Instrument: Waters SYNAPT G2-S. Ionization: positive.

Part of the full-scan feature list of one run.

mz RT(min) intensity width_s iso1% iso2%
588.341 4.02 2.7e3 26 - -
726.095 4.02 2.7e3 30 32 -
289.040 4.02 2.6e3 26 - -
798.533 4.02 2.2e3 47 - -
532.334 4.02 2.2e3 38 - -
602.202 4.02 2.2e3 42 - -
590.358 4.02 2.1e3 33 - -
327.068 4.02 1.9e3 21 - -
220.133 4.02 1.9e3 35 - -
804.544 4.02 1.9e3 16 - -
445.233 4.02 1.8e3 21 - -
371.256 4.02 1.5e3 51 - -
457.231 4.02 1.4e3 42 - -
663.456 4.02 1.3e3 35 - -
497.277 4.02 1.2e3 25 - -
283.024 4.02 1.2e3 16 - -
112.896 4.02 9.9e2 21 - -
499.221 4.08 8.0e3 38 33 -
548.309 4.08 7.3e3 33 24 -
487.278 4.08 7.0e3 26 - -
485.261 4.08 6.2e3 30 24 -
547.220 4.08 5.9e3 26 34 -
507.247 4.08 5.9e3 26 30 -
531.247 4.08 5.8e3 26 - -
523.220 4.08 5.3e3 33 - -
503.254 4.08 5.1e3 33 - -
501.235 4.08 4.1e3 30 - -
296.063 4.08 2.3e3 21 - -
576.342 4.08 2.3e3 21 - -
452.277 4.08 2.0e3 35 - -
608.226 4.08 1.9e3 59 - -
634.195 4.08 1.9e3 55 - -
706.129 4.08 1.9e3 97 - -
509.261 4.08 1.6e3 16 - -
534.263 4.08 1.2e3 16 - -
519.237 4.08 1.2e3 35 - -
522.259 4.08 1.1e3 45 - -
831.671 4.08 9.4e2 38 - -
586.321 4.17 3.6e3 26 - -
585.295 4.17 3.2e3 42 - -
578.321 4.17 2.1e3 21 - -
552.278 4.17 2.0e3 25 - -
540.302 4.17 1.5e3 42 - -
628.177 4.17 1.1e3 35 - -
780.556 4.17 1.1e3 26 - -
342.017 4.17 7.4e2 55 - -
572.371 4.23 2.4e3 21 - -
166.073 4.23 2.0e3 21 - -
153.139 4.23 1.8e3 38 - -
411.228 4.23 1.4e3 17 - -
496.307 4.23 1.1e3 21 - -
530.322 4.23 9.7e2 33 - -
241.194 4.23 8.9e2 22 - -
320.245 4.31 4.3e3 33 - -
254.117 4.31 3.8e3 30 - -
537.246 4.31 2.7e3 54 - -
352.156 4.31 2.2e3 30 - -
339.259 4.31 1.9e3 33 - -
420.219 4.31 1.8e3 26 - -
616.344 4.31 1.6e3 37 - -
366.172 4.31 1.6e3 33 - -
179.085 4.31 1.6e3 30 - -
395.256 4.31 1.4e3 26 - -
515.536 4.31 1.3e3 256 - -
836.541 4.31 8.9e2 29 - -
145.102 4.31 8.7e2 21 - -
500.284 4.37 2.5e3 17 - -
137.108 4.37 2.0e3 68 - -
169.101 4.37 1.6e3 88 - -
295.205 4.37 1.4e3 29 - -
137.279 4.37 1.2e3 21 - -
368.188 4.37 1.2e3 26 - -
309.257 4.37 1.2e3 24 - -
120.020 4.45 7.7e3 24 - -
779.147 4.45 3.0e3 106 - -
135.067 4.45 2.0e3 21 - -
198.967 4.45 1.8e3 24 - -
534.328 4.45 1.5e3 33 - -
820.511 4.45 1.5e3 24 - -
219.036 4.45 1.4e3 21 - -
465.345 4.45 8.4e2 21 - -
159.028 4.52 7.4e3 29 - -
274.201 4.52 3.2e3 24 - -
690.282 4.52 2.8e3 21 - -
627.532 4.52 2.1e3 29 44 -
137.343 4.52 2.1e3 17 - -
137.207 4.52 2.1e3 21 - -
137.193 4.52 1.7e3 16 - -
137.328 4.52 1.5e3 26 - -
365.275 4.52 8.7e2 21 - -
235.014 4.58 6.5e3 29 - -
618.279 4.58 4.8e3 29 - -
212.957 4.58 3.2e3 21 - -
506.199 4.58 1.6e3 24 - -
137.301 4.58 1.4e3 24 - -
381.250 4.66 4.8e3 26 - -
409.280 4.66 2.2e3 59 - -
111.039 4.66 2.2e3 21 - -
181.010 4.66 2.1e3 21 - -
643.279 4.66 1.8e3 16 - -
